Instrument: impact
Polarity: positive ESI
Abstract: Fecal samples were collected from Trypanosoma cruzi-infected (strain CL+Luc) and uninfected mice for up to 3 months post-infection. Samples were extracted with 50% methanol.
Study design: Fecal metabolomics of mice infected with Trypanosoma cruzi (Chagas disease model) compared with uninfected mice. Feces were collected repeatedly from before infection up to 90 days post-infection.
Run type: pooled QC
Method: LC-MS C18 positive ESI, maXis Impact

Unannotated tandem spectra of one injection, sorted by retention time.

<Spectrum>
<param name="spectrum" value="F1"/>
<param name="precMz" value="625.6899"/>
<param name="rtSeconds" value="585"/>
<mz_array>117.096 184.896 216.929 371.243 409.264 438.282 467.313 475.307 475.806 496.330 504.837 505.336 521.322 525.352 533.359 540.006 583.399 583.894 612.429 622.031 623.036</mz_array>
<intensity_array>51.3 39.1 41.1 42.7 46.2 43.1 54.3 42.1 38.6 59.4 43.7 71.6 38.6 74.6 45.7 62.9 39.1 47.7 39.6 100.0 78.2</intensity_array>
</Spectrum>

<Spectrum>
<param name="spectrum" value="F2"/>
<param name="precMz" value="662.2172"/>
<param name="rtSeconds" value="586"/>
<mz_array>87.051 99.086 117.098 133.092 137.113 157.107 157.130 175.142 233.178 255.163 373.234 380.244 388.248 389.250 402.269 417.266 429.283 446.288 447.294 460.812 461.298 467.314 482.827 489.831 491.326 496.336 511.338 519.335 525.349 540.359 547.868 554.374 583.392</mz_array>
<intensity_array>42.2 43.5 100.0 39.3 41.9 45.8 38.3 38.6 67.2 36.7 49.7 43.8 47.1 42.5 36.7 38.6 40.6 53.6 55.9 41.9 40.3 53.9 40.6 37.3 36.4 55.5 56.8 40.9 46.1 52.0 49.3 44.5 39.3</intensity_array>
</Spectrum>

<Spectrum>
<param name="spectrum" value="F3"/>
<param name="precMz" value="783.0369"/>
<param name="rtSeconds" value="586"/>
<mz_array>87.051 99.086 115.082 117.096 157.129 175.138 203.134 206.145 233.179 255.161 261.174 409.273 417.246 447.287 467.312 496.333 505.332 554.873 563.375 679.451 737.508 743.997 764.193 764.529 764.870 765.195 778.872 779.205 779.538 779.779 779.873 780.022 780.205 780.529 780.874 783.031</mz_array>
<intensity_array>43.8 4.3 5.2 20.0 6.0 11.1 14.1 5.1 10.0 5.7 8.2 5.6 5.1 7.2 9.0 6.8 5.3 4.5 5.3 4.6 9.3 4.8 27.5 42.3 14.3 7.3 12.5 100.0 98.4 8.3 63.0 6.8 27.2 7.7 8.0 5.2</intensity_array>
</Spectrum>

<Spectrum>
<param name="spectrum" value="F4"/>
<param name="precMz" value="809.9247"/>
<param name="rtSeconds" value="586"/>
<mz_array>87.050 99.086 115.081 117.097 157.127 172.114 175.138 186.129 215.150 233.179 313.202 371.242 395.254 419.267 424.276 424.775 438.288 447.294 453.295 453.798 467.309 477.310 482.318 496.332 511.340 540.360 563.378 569.382 583.400 621.418 651.430 679.464 737.504 767.515 795.542 796.548</mz_array>
<intensity_array>39.6 48.3 49.0 100.0 69.1 34.7 99.8 46.8 34.3 61.3 31.4 34.7 42.1 34.6 44.8 31.9 58.4 46.1 43.6 32.1 57.7 40.7 82.2 32.5 51.3 62.4 32.3 49.4 34.3 48.3 34.5 32.8 41.5 47.8 54.1 32.1</intensity_array>
</Spectrum>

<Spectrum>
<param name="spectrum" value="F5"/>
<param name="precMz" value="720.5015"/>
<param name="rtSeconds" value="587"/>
<mz_array>87.049 99.087 115.079 117.097 133.091 157.129 175.139 233.179 313.200 389.256 403.254 405.240 417.264 432.279 446.797 447.297 477.310 493.302 504.337 505.339 519.328 533.354 545.369 554.870 563.365 577.386 591.392 609.389 628.422 635.424 664.443 679.459 718.492 718.996 720.495</mz_array>
<intensity_array>14.5 25.7 14.9 33.8 27.3 38.9 23.4 30.2 10.7 12.0 22.3 13.5 10.6 14.1 16.1 11.0 11.9 11.3 12.3 22.4 11.1 10.6 15.2 18.9 12.1 12.5 11.5 11.6 12.3 13.5 13.5 11.0 15.2 11.3 100.0</intensity_array>
</Spectrum>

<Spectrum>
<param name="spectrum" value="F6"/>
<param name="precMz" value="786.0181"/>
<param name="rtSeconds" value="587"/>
<mz_array>87.051 117.097 145.092 157.127 175.137 186.129 200.128 203.135 229.147 233.180 258.171 261.174 389.257 409.775 447.297 467.314 467.817 505.346 525.350 554.387 679.462 737.498 762.518 764.192 764.529 764.866 765.201 765.527 782.865 783.194 783.540 783.805 783.874 784.034 784.209 786.018</mz_array>
<intensity_array>26.8 6.9 3.2 3.7 7.1 3.9 5.3 10.3 2.8 3.4 3.7 3.4 2.9 2.9 3.1 3.4 3.1 3.6 2.9 3.2 3.7 2.9 4.6 22.5 25.3 26.2 8.7 3.2 3.2 4.9 32.8 3.4 41.0 3.0 26.4 100.0</intensity_array>
</Spectrum>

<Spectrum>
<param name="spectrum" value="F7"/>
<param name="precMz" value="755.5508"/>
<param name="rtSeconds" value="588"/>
<mz_array>87.050 99.087 108.092 115.081 117.097 157.110 157.127 166.134 175.138 186.129 233.179 351.228 371.247 380.250 389.256 409.273 409.774 429.286 438.291 438.793 447.295 467.309 467.815 496.331 496.836 505.338 525.355 554.372 563.378 583.394 612.416 621.417 622.423 679.461 680.462 737.504</mz_array>
<intensity_array>63.8 38.4 32.6 33.9 100.0 36.3 48.2 21.2 94.7 27.6 54.8 29.1 21.4 34.3 40.3 51.7 33.3 20.8 47.3 39.3 58.5 67.3 26.5 54.0 26.8 56.2 35.5 32.6 42.1 26.3 21.3 56.1 19.5 64.6 27.0 46.2</intensity_array>
</Spectrum>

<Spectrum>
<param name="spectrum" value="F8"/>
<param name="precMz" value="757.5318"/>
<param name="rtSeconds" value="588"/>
<mz_array>87.050 99.086 108.091 115.082 117.097 157.111 157.126 175.137 186.128 215.150 233.179 313.204 371.245 380.250 389.254 409.271 438.292 438.792 447.296 467.312 467.815 496.332 496.834 505.336 525.352 525.854 554.370 554.880 563.376 583.396 621.421 622.423 679.461 680.471 737.503 738.507</mz_array>
<intensity_array>24.2 28.6 34.2 34.9 100.0 34.8 44.6 86.4 42.3 22.3 53.1 20.4 26.9 37.1 67.2 48.6 71.7 25.4 88.2 67.9 24.8 55.0 23.2 72.3 49.2 22.8 28.3 22.8 62.9 30.8 63.1 20.5 70.2 24.3 63.1 21.6</intensity_array>
</Spectrum>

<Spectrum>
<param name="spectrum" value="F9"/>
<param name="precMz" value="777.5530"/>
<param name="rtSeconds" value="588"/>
<mz_array>87.051 99.086 108.093 115.081 117.096 157.128 175.138 186.129 203.133 233.177 291.219 313.201 380.250 389.251 402.264 409.273 433.278 438.292 438.791 447.295 467.311 467.812 489.326 496.331 496.844 505.340 525.355 549.360 554.369 563.379 583.398 621.420 622.411 679.454 732.982 737.505</mz_array>
<intensity_array>100.0 58.9 40.3 45.4 94.0 72.6 64.2 62.7 46.8 64.5 37.7 32.8 42.8 37.6 39.3 42.4 44.4 91.7 39.4 54.4 64.1 38.9 67.8 59.4 42.4 47.7 51.4 29.8 37.9 60.4 49.9 68.7 27.1 51.9 29.9 36.8</intensity_array>
</Spectrum>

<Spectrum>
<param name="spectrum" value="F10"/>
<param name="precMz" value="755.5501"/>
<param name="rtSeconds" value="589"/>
<mz_array>87.050 99.086 108.092 115.081 117.096 157.109 157.127 175.137 186.130 215.152 233.180 291.221 313.204 380.250 389.253 409.270 409.773 438.291 438.796 447.295 467.312 467.813 496.333 496.834 505.337 525.351 525.859 554.374 554.872 563.379 583.392 583.898 621.418 622.426 679.465 737.503</mz_array>
<intensity_array>37.1 32.8 37.9 43.2 100.0 27.1 28.6 94.9 21.2 19.4 46.0 22.8 21.0 29.7 59.5 37.1 19.3 35.6 20.2 63.4 65.6 24.7 49.7 19.5 55.0 43.2 22.4 33.1 24.3 56.1 20.9 20.4 50.4 18.7 46.7 48.4</intensity_array>
</Spectrum>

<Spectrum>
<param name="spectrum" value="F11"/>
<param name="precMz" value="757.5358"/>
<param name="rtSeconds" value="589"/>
<mz_array>87.051 99.087 108.092 115.081 117.097 157.126 175.137 186.129 233.179 244.172 291.220 313.203 351.226 380.246 389.253 409.270 409.771 438.291 438.794 447.294 467.312 467.811 496.333 496.838 505.336 525.351 525.851 554.374 563.379 583.395 621.421 622.425 679.460 680.463 737.503 738.503</mz_array>
<intensity_array>31.1 34.7 34.2 26.3 100.0 39.7 81.9 46.7 58.9 20.9 24.6 22.8 24.7 38.7 55.4 59.9 22.3 65.7 24.2 78.4 69.1 30.1 64.8 25.8 83.6 54.7 19.8 35.7 53.1 26.9 66.1 21.6 76.6 21.9 56.0 22.8</intensity_array>
</Spectrum>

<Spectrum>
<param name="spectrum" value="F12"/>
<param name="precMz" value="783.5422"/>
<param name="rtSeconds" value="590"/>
<mz_array>87.051 99.087 115.081 117.096 157.109 157.127 175.138 186.130 203.132 233.176 313.199 380.250 389.253 409.272 438.294 447.289 467.311 496.339 525.350 554.372 554.879 563.381 612.409 621.412 679.456 764.196 764.529 764.861 765.199 765.534 779.535 779.874 780.206 780.268 780.533 783.544</mz_array>
<intensity_array>100.0 14.4 14.7 33.9 13.8 20.7 23.2 13.0 16.2 19.1 12.3 11.9 19.2 24.5 15.2 13.2 20.4 19.5 13.3 14.3 15.2 22.5 13.2 16.2 13.2 62.8 63.5 52.1 20.1 16.0 17.2 59.6 58.2 14.6 26.8 88.1</intensity_array>
</Spectrum>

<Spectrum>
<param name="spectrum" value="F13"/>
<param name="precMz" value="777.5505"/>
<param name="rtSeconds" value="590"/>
<mz_array>81.038 87.050 99.087 115.080 117.096 157.127 175.138 186.128 203.130 215.151 233.179 331.211 351.225 373.248 380.246 389.255 409.271 409.774 431.278 438.294 438.793 447.296 448.294 460.305 467.311 491.322 496.332 496.826 505.332 525.353 549.361 563.379 621.422 622.430 679.453 737.504</mz_array>
<intensity_array>22.5 100.0 40.0 29.7 72.1 42.0 81.4 45.1 21.3 32.3 65.9 21.3 25.8 22.4 23.8 51.1 40.2 28.4 24.3 59.5 29.5 48.1 22.3 23.6 34.7 25.4 33.8 20.5 47.9 34.0 34.5 42.7 35.0 25.4 31.9 68.4</intensity_array>
</Spectrum>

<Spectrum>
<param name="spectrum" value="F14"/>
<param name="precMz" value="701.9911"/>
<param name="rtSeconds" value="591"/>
<mz_array>81.039 99.088 115.082 117.098 157.127 175.136 184.893 215.152 233.183 313.204 353.240 371.246 391.240 468.293 525.358 584.390 663.447 681.469 685.208 685.460 685.715 698.453 698.963 699.223 699.336 699.466 699.728 699.973 700.231 700.471</mz_array>
<intensity_array>10.5 15.3 11.7 20.7 64.9 23.0 14.1 10.5 13.8 11.2 11.2 14.1 9.9 10.5 10.9 13.3 14.4 11.6 20.0 18.9 18.3 72.4 75.4 15.5 10.7 54.5 100.0 66.5 12.2 32.4</intensity_array>
</Spectrum>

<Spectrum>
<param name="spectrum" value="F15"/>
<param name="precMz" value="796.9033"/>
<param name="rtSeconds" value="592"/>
<mz_array>87.051 99.088 108.091 115.082 117.097 157.127 175.139 186.131 215.151 233.180 291.222 373.241 380.250 389.258 409.271 431.280 433.283 438.295 447.293 460.304 467.315 489.331 496.330 496.837 505.335 518.853 525.349 547.364 549.364 563.378 576.386 612.414 665.446 679.456 723.486 737.504</mz_array>
<intensity_array>44.1 25.2 39.7 43.8 81.5 33.3 100.0 42.6 29.6 72.8 28.7 27.0 49.5 46.4 35.6 43.0 36.3 32.1 40.0 46.6 45.7 57.1 45.9 26.0 31.6 28.2 27.8 29.9 37.7 32.5 25.3 33.4 31.3 31.0 37.9 60.0</intensity_array>
</Spectrum>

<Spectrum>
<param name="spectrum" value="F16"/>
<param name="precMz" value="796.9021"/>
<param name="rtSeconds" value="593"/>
<mz_array>87.051 99.087 115.081 117.097 157.126 175.137 186.130 233.180 291.217 375.239 389.252 402.263 409.271 431.278 433.282 438.293 447.296 460.303 460.807 467.312 489.330 491.320 496.336 505.338 518.349 525.358 547.366 549.361 621.421 679.461 723.489 737.505 778.877 781.528 793.491 793.543</mz_array>
<intensity_array>50.4 36.2 30.2 100.0 53.8 96.5 46.2 30.0 28.6 28.7 29.3 26.7 55.7 46.7 38.5 44.0 39.1 38.6 26.2 50.1 48.1 33.1 36.7 44.0 33.1 35.7 37.5 31.6 37.6 51.9 28.0 63.1 25.8 52.8 32.4 27.8</intensity_array>
</Spectrum>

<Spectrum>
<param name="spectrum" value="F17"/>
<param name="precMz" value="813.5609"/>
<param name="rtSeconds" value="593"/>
<mz_array>87.051 99.087 117.097 157.128 175.138 186.128 233.180 380.251 389.257 395.256 409.273 419.262 424.274 438.293 447.297 453.295 467.313 482.316 496.328 505.338 511.335 511.836 525.351 540.362 554.374 569.379 593.389 598.400 627.423 679.461 709.474 764.193 764.533 767.514 795.548 813.562</mz_array>
<intensity_array>11.6 7.1 15.3 8.6 12.2 7.5 9.9 7.3 6.5 7.3 5.9 7.2 11.3 10.7 8.3 8.2 7.4 8.9 9.4 9.0 8.6 8.0 5.7 9.5 8.0 7.2 5.8 8.2 6.5 6.3 5.7 5.7 8.8 6.1 7.5 100.0</intensity_array>
</Spectrum>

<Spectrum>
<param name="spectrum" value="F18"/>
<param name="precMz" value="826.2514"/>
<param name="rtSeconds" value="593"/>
<mz_array>99.087 108.092 115.080 117.098 157.127 175.138 186.130 215.151 233.177 351.230 389.253 405.243 438.306 446.295 447.293 463.295 467.311 475.310 482.309 496.344 504.329 505.339 521.330 533.340 562.372 563.377 591.394 620.412 621.419 622.428 649.438 679.459 737.496 753.495 795.547 823.544</mz_array>
<intensity_array>97.2 23.6 27.5 81.0 67.4 100.0 48.4 27.4 41.8 23.0 23.1 29.6 30.2 28.6 36.3 31.0 44.5 34.6 24.8 30.3 49.0 46.1 22.0 36.5 48.7 40.7 33.6 27.2 25.3 24.7 42.8 35.4 28.8 29.2 34.6 22.0</intensity_array>
</Spectrum>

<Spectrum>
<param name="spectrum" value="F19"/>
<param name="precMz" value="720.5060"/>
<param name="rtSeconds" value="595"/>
<mz_array>87.051 115.080 117.096 118.100 133.091 157.128 175.138 233.183 366.232 377.214 380.248 387.241 389.251 403.258 409.265 410.263 446.287 447.292 463.283 467.323 475.303 483.316 489.322 505.327 525.355 548.352 554.368 563.371 583.393 591.397 651.431 667.433 679.457 685.445 717.503 720.499</mz_array>
<intensity_array>37.5 63.4 100.0 29.7 61.3 33.0 91.9 42.0 32.1 29.1 31.2 33.3 33.6 33.6 36.6 33.3 46.2 35.2 30.9 36.1 48.3 41.7 63.7 31.2 41.5 35.4 37.5 33.9 44.5 32.4 29.7 38.7 31.8 42.0 41.7 39.0</intensity_array>
</Spectrum>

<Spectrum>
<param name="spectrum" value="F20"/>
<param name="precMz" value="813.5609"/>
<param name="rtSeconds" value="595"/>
<mz_array>87.051 99.087 115.082 117.097 157.128 175.138 203.132 233.181 389.252 409.270 419.266 424.275 438.291 438.792 447.299 453.296 467.314 467.816 482.317 489.325 496.835 511.336 511.840 525.353 525.860 540.356 569.377 598.406 627.416 627.918 679.461 737.506 764.530 764.866 767.513 813.562</mz_array>
<intensity_array>18.8 9.2 10.5 18.5 8.8 10.5 7.2 9.4 5.9 8.8 6.1 7.8 7.3 5.3 5.8 10.2 7.1 5.5 10.8 7.6 7.4 9.5 5.8 7.6 5.2 6.3 10.4 6.4 5.4 5.4 5.4 7.1 7.3 6.5 6.5 100.0</intensity_array>
</Spectrum>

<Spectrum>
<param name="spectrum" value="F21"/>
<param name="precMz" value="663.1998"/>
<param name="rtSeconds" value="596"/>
<mz_array>87.051 99.086 108.093 115.080 117.096 175.139 380.252 389.251 409.276 417.267 431.282 432.271 438.288 447.293 453.295 460.306 467.312 468.313 489.329 490.318 496.332 504.330 505.333 519.333 525.346 525.847 540.360 547.363 548.364 554.374 577.378 583.397 621.418 663.200</mz_array>
<intensity_array>9.0 6.6 8.2 6.1 12.4 9.2 6.3 7.4 6.8 5.5 8.2 7.0 7.1 9.4 6.7 6.6 10.0 8.2 9.3 6.3 11.3 5.5 5.5 6.4 9.2 6.5 6.4 7.6 9.0 8.3 5.7 6.9 5.7 100.0</intensity_array>
</Spectrum>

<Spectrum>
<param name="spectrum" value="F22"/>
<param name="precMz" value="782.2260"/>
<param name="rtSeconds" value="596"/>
<mz_array>87.051 108.093 117.096 157.124 175.136 186.129 233.179 356.075 357.069 380.246 389.254 409.774 438.288 438.793 447.297 467.309 496.331 496.833 505.335 525.351 554.373 563.380 583.389 621.420 679.457 737.501 764.191 764.531 764.868 778.870 779.203 779.541 779.873 780.023 780.273 780.533</mz_array>
<intensity_array>29.5 25.8 39.7 22.2 21.6 27.8 28.2 20.9 24.9 16.8 16.7 16.9 27.1 15.4 29.7 30.3 22.4 23.3 24.9 21.3 20.2 15.8 15.9 28.6 20.9 24.4 40.6 47.2 14.6 91.0 100.0 72.7 40.0 15.3 15.7 19.6</intensity_array>
</Spectrum>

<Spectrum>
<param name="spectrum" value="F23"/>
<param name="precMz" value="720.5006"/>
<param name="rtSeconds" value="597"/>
<mz_array>87.050 108.091 115.080 117.097 133.093 157.127 175.140 197.123 206.139 233.182 371.242 381.237 389.255 409.266 419.268 433.279 439.274 447.298 453.295 461.288 467.311 487.324 496.332 505.330 511.340 511.828 525.359 526.348 562.383 584.889 606.401 609.376 621.401 670.963 717.944 720.503</mz_array>
<intensity_array>34.4 32.9 52.6 100.0 65.6 43.2 65.9 30.2 32.0 44.1 35.0 32.3 33.5 43.2 29.3 29.0 30.2 36.0 35.6 53.5 49.2 29.9 39.9 29.3 41.4 34.7 29.9 29.0 30.8 30.8 47.7 35.6 29.0 35.6 31.1 36.9</intensity_array>
</Spectrum>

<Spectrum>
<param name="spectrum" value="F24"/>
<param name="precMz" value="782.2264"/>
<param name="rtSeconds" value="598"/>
<mz_array>87.050 99.087 115.080 117.097 157.128 175.139 186.130 233.179 355.072 356.074 357.069 389.254 409.270 438.291 438.795 447.297 467.313 467.813 496.332 496.833 505.335 525.353 525.856 554.372 563.374 621.421 679.464 737.503 764.193 764.525 764.873 778.876 779.205 779.538 779.867 780.025</mz_array>
<intensity_array>15.0 21.9 22.4 65.1 18.7 28.8 29.9 18.7 17.1 21.3 20.5 30.2 23.7 38.2 18.7 29.5 37.7 18.9 40.4 16.9 28.7 37.0 15.2 18.6 27.0 23.3 36.6 34.8 49.6 23.7 17.4 75.4 100.0 62.1 19.5 16.0</intensity_array>
</Spectrum>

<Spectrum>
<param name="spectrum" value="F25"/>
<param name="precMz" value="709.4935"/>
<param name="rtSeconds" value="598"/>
<mz_array>87.050 99.085 115.082 117.098 157.126 175.137 177.116 186.129 233.176 371.243 388.246 391.237 409.270 417.268 424.276 439.284 447.293 453.295 461.291 468.300 477.302 497.329 504.336 505.338 533.355 540.357 554.384 555.372 583.404 591.394 621.421 663.438 671.453 700.468 706.456 707.463</mz_array>
<intensity_array>51.0 44.5 64.2 100.0 35.2 44.8 41.7 33.1 92.1 35.5 50.3 41.0 48.3 35.9 45.5 34.8 35.5 48.3 33.8 34.8 35.5 33.8 43.5 48.6 35.2 49.7 37.6 50.7 34.1 33.4 34.5 37.6 43.1 38.6 45.5 98.6</intensity_array>
</Spectrum>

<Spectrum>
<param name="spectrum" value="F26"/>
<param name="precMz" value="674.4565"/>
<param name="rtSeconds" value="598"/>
<mz_array>87.051 117.096 175.137 186.131 351.230 380.249 389.256 409.271 429.283 438.291 438.793 439.297 447.296 453.298 467.312 482.323 487.326 489.321 491.319 496.331 496.833 505.339 512.328 525.355 554.373 569.380 570.871 577.385 583.394 595.368 599.390 612.419 656.936 657.443 674.458</mz_array>
<intensity_array>10.1 19.5 11.8 8.7 9.9 22.5 12.6 14.9 9.4 17.7 12.1 9.2 12.5 9.4 17.7 8.8 12.7 14.6 8.8 20.3 9.7 15.4 16.1 20.8 16.7 9.9 11.7 8.7 17.6 11.5 11.7 10.9 9.1 8.8 100.0</intensity_array>
</Spectrum>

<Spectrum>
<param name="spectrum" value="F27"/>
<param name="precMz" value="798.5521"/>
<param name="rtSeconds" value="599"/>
<mz_array>99.087 115.081 117.096 157.109 157.128 175.139 186.127 233.178 373.239 375.240 402.260 409.272 431.283 431.784 433.276 438.288 447.293 460.300 460.807 467.308 467.815 489.322 496.333 496.833 505.336 518.348 525.353 547.366 563.379 583.393 607.403 621.415 665.444 723.488 795.544 798.552</mz_array>
<intensity_array>7.9 6.9 13.6 5.7 7.3 12.0 5.9 8.1 6.9 6.0 6.3 11.6 5.7 7.4 7.6 8.7 7.8 12.5 5.7 11.3 6.6 14.0 10.4 6.1 6.4 6.8 8.2 6.1 6.8 9.0 7.1 8.9 7.0 8.9 7.8 100.0</intensity_array>
</Spectrum>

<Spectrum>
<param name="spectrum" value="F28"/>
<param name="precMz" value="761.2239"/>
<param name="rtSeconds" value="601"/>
<mz_array>99.086 117.096 157.128 175.137 186.128 233.178 313.204 371.246 380.249 380.750 389.254 409.269 409.773 429.285 438.290 438.791 447.295 467.309 467.814 468.314 496.333 496.836 505.337 525.352 525.854 554.376 554.873 563.378 583.394 583.896 612.415 621.418 679.462 680.464 737.499 738.508</mz_array>
<intensity_array>35.2 62.8 22.6 55.7 29.1 26.4 24.7 22.9 43.2 29.2 50.9 71.1 25.2 21.6 86.3 32.4 66.2 100.0 52.9 22.3 76.6 39.7 56.7 64.6 31.2 55.3 36.9 56.9 41.2 24.4 21.9 52.3 47.7 22.5 53.9 33.0</intensity_array>
</Spectrum>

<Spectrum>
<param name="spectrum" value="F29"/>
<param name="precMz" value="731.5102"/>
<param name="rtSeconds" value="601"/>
<mz_array>87.051 99.087 115.081 117.098 157.127 175.137 177.119 215.172 233.180 255.161 313.207 389.254 402.261 431.279 432.280 447.288 467.812 489.324 496.329 496.838 505.332 511.339 519.326 526.343 541.351 554.384 571.361 605.415 613.416 710.732 710.978 727.475 727.973 728.487 728.998 729.495</mz_array>
<intensity_array>26.5 42.2 36.6 77.7 100.0 68.5 25.7 32.8 30.8 22.8 37.4 25.7 36.6 43.5 24.3 34.0 34.2 19.4 28.9 35.4 39.8 19.9 20.4 25.7 19.2 19.7 35.7 22.3 23.8 30.3 32.0 30.8 69.2 74.3 48.3 24.3</intensity_array>
</Spectrum>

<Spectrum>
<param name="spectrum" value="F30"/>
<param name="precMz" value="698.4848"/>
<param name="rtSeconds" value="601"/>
<mz_array>87.049 99.087 108.093 115.081 117.098 133.090 157.127 158.970 175.039 175.136 177.119 226.955 233.179 371.247 391.234 417.267 446.299 447.296 467.309 475.309 525.355 526.339 526.843 533.350 540.352 555.361 562.375 570.382 591.396 621.417 656.449 671.460 695.465 695.974 696.227 696.466</mz_array>
<intensity_array>30.9 57.8 32.1 59.0 100.0 25.4 67.0 41.6 29.2 81.2 43.9 31.2 38.4 27.7 35.5 26.0 32.4 27.5 24.6 37.3 27.7 24.9 30.6 30.6 30.3 25.7 26.6 25.4 35.0 31.5 25.4 34.4 32.7 79.2 58.4 53.4</intensity_array>
</Spectrum>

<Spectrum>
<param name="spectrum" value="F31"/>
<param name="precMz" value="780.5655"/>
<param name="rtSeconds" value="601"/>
<mz_array>87.051 99.086 117.097 157.109 157.126 175.137 186.130 215.150 233.177 371.247 380.251 380.750 389.253 409.267 409.773 438.292 438.790 447.291 467.311 467.813 496.330 496.833 505.336 525.352 525.855 554.376 554.870 563.379 583.391 583.896 612.414 621.419 679.455 737.503 738.500 778.869</mz_array>
<intensity_array>48.3 39.1 100.0 27.7 46.0 77.5 38.0 26.3 57.8 34.3 38.9 40.4 67.1 96.2 35.3 87.2 31.3 78.8 87.4 45.6 76.4 36.2 63.4 64.8 52.5 60.6 30.0 66.6 40.4 38.9 42.9 54.8 59.5 53.5 37.8 74.6</intensity_array>
</Spectrum>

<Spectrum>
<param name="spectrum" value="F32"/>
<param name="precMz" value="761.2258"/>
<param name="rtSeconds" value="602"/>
<mz_array>87.050 99.086 117.097 157.109 157.127 175.139 186.128 215.151 233.178 313.201 351.229 371.242 380.251 380.748 389.254 409.272 409.772 438.292 438.791 447.296 467.312 467.814 496.334 496.835 505.337 525.356 525.853 554.374 554.870 563.377 583.396 621.419 679.462 737.502 738.512 758.012</mz_array>
<intensity_array>25.9 45.0 83.7 26.1 27.8 67.5 30.2 22.5 27.0 25.9 33.3 24.8 50.1 24.4 69.6 63.3 36.8 90.3 37.2 82.0 100.0 41.0 81.8 38.8 73.5 67.6 27.7 48.8 25.7 46.3 37.7 48.9 81.7 56.1 23.9 23.5</intensity_array>
</Spectrum>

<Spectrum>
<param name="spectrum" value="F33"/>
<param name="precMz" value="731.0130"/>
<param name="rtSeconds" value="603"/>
<mz_array>99.086 115.083 117.098 133.092 137.112 157.110 157.129 175.138 186.127 215.170 233.178 255.162 291.224 409.273 431.286 438.294 467.312 496.335 505.330 519.330 525.351 539.303 554.894 563.371 583.399 583.889 629.916 674.207 710.481 710.732 710.977 713.442 727.476 727.976 728.479 728.978</mz_array>
<intensity_array>31.0 32.8 48.3 26.9 17.8 17.7 49.4 30.1 32.4 20.5 23.6 18.0 32.8 23.1 16.6 18.0 33.9 20.4 17.5 20.5 16.4 15.7 21.1 18.4 20.7 17.5 18.2 15.9 42.5 27.0 27.6 17.5 49.7 100.0 60.2 34.4</intensity_array>
</Spectrum>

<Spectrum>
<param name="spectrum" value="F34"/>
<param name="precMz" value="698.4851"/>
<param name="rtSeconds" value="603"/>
<mz_array>87.050 89.065 99.087 108.094 117.097 157.108 157.125 175.137 186.131 233.181 313.207 351.228 371.248 391.232 424.270 453.794 467.808 468.297 475.312 497.321 504.831 505.340 526.340 533.347 554.377 591.391 621.419 628.413 651.436 681.445 695.462 695.729 695.968 696.227 696.465 696.713</mz_array>
<intensity_array>33.6 26.4 37.7 28.1 100.0 30.5 43.0 51.0 35.1 32.7 26.7 27.2 37.2 26.2 27.4 27.9 25.7 31.5 37.2 33.4 28.8 31.5 43.3 29.3 25.7 30.5 28.1 27.6 26.9 29.1 58.4 27.6 61.5 58.4 26.4 31.5</intensity_array>
</Spectrum>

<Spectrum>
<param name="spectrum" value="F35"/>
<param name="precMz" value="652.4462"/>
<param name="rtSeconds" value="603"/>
<mz_array>115.079 117.097 157.128 371.247 380.253 381.240 388.247 389.256 395.255 409.263 410.270 424.278 431.279 438.298 439.281 447.299 467.306 468.303 496.336 496.838 511.337 525.357 525.849 547.368 547.874 554.370 563.376 576.879 583.394 591.393 605.411 649.444 652.443</mz_array>
<intensity_array>11.5 15.9 7.4 5.7 8.3 6.1 6.5 7.2 6.5 6.9 6.8 6.5 5.8 7.5 12.2 10.5 16.5 7.2 6.9 7.7 5.9 10.7 5.9 5.9 5.7 11.1 6.7 5.7 6.4 5.7 7.5 8.7 100.0</intensity_array>
</Spectrum>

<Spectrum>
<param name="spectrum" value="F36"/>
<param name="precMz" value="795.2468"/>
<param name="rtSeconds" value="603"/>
<mz_array>108.091 115.081 117.096 157.127 175.141 233.180 380.253 389.253 402.264 409.267 431.281 431.785 433.279 438.290 447.295 460.306 467.313 489.323 489.827 491.315 496.329 496.833 505.335 518.342 525.354 525.854 547.365 554.375 563.373 576.392 605.408 621.419 665.450 679.461 723.493 737.501</mz_array>
<intensity_array>42.1 42.1 100.0 64.3 75.9 80.8 63.8 37.5 65.3 56.4 85.1 40.1 37.2 88.2 58.6 68.6 72.6 66.4 54.2 44.6 63.9 62.6 56.9 67.0 61.3 50.1 69.9 68.8 45.5 40.6 42.7 54.0 46.4 54.8 54.9 43.1</intensity_array>
</Spectrum>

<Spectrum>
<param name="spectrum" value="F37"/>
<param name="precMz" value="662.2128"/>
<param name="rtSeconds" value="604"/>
<mz_array>99.086 117.095 157.128 175.138 186.128 319.175 377.218 380.249 389.251 403.252 409.271 432.270 438.295 438.793 447.296 460.299 461.293 467.314 467.803 489.315 496.331 505.335 525.353 525.859 548.352 554.375 554.876 563.370 577.380 583.401 606.395 607.398 612.417 613.422</mz_array>
<intensity_array>54.4 100.0 76.8 83.3 54.4 64.6 44.1 48.6 52.1 79.8 82.3 64.1 93.3 43.1 55.6 42.6 72.8 61.8 42.4 45.1 90.8 40.9 42.9 73.1 51.9 57.6 53.6 44.4 53.6 62.8 47.4 56.8 43.6 42.4</intensity_array>
</Spectrum>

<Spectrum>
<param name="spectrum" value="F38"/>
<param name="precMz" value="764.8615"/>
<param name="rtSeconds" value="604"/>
<mz_array>99.086 115.082 117.096 157.109 157.128 175.136 186.130 233.179 313.203 351.227 371.245 380.249 389.254 409.270 409.774 438.293 438.789 447.296 467.310 467.814 496.334 496.835 505.337 525.353 525.856 554.372 554.879 563.378 583.398 612.416 621.421 679.459 680.467 737.501 738.509 764.861</mz_array>
<intensity_array>6.4 6.3 15.2 10.5 5.3 9.4 7.9 6.1 5.1 7.3 5.6 10.1 10.4 20.5 8.2 20.8 10.2 17.5 26.5 13.0 23.1 10.1 12.4 15.9 11.4 14.7 5.6 8.8 10.1 6.0 11.8 11.4 7.7 15.1 6.9 100.0</intensity_array>
</Spectrum>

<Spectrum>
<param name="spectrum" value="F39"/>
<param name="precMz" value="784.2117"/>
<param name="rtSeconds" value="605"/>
<mz_array>87.051 99.086 115.081 117.097 157.110 175.139 186.128 233.179 313.205 351.228 371.243 380.251 389.254 409.270 409.770 438.289 438.794 447.292 467.312 467.813 496.334 496.837 505.337 525.352 525.854 554.372 554.877 563.382 583.394 621.416 679.462 680.463 737.503 764.529 764.864 784.211</mz_array>
<intensity_array>10.6 8.2 8.4 21.0 8.0 14.3 15.0 8.6 7.8 7.8 7.7 17.3 18.2 22.3 11.6 26.3 9.6 20.6 23.6 10.1 28.6 13.0 12.3 16.2 16.0 19.9 13.4 15.5 11.8 10.8 15.5 9.8 20.0 11.3 8.4 100.0</intensity_array>
</Spectrum>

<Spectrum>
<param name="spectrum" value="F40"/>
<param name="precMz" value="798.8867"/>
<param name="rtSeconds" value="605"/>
<mz_array>99.087 117.096 157.127 175.137 179.122 233.179 373.242 375.239 380.249 402.263 409.270 431.282 433.276 438.290 438.794 447.297 460.305 460.805 467.317 467.814 489.322 489.824 491.321 496.334 518.344 518.847 525.356 547.367 547.871 583.399 605.410 621.418 679.455 737.502 795.542 798.888</mz_array>
<intensity_array>7.1 13.6 7.8 12.1 6.2 10.1 9.4 6.4 10.6 10.0 10.3 10.4 6.4 9.5 6.6 8.4 9.6 7.6 14.6 8.4 10.6 7.7 7.3 8.7 9.5 6.0 11.4 7.9 6.3 9.9 6.4 7.0 7.6 9.2 6.5 100.0</intensity_array>
</Spectrum>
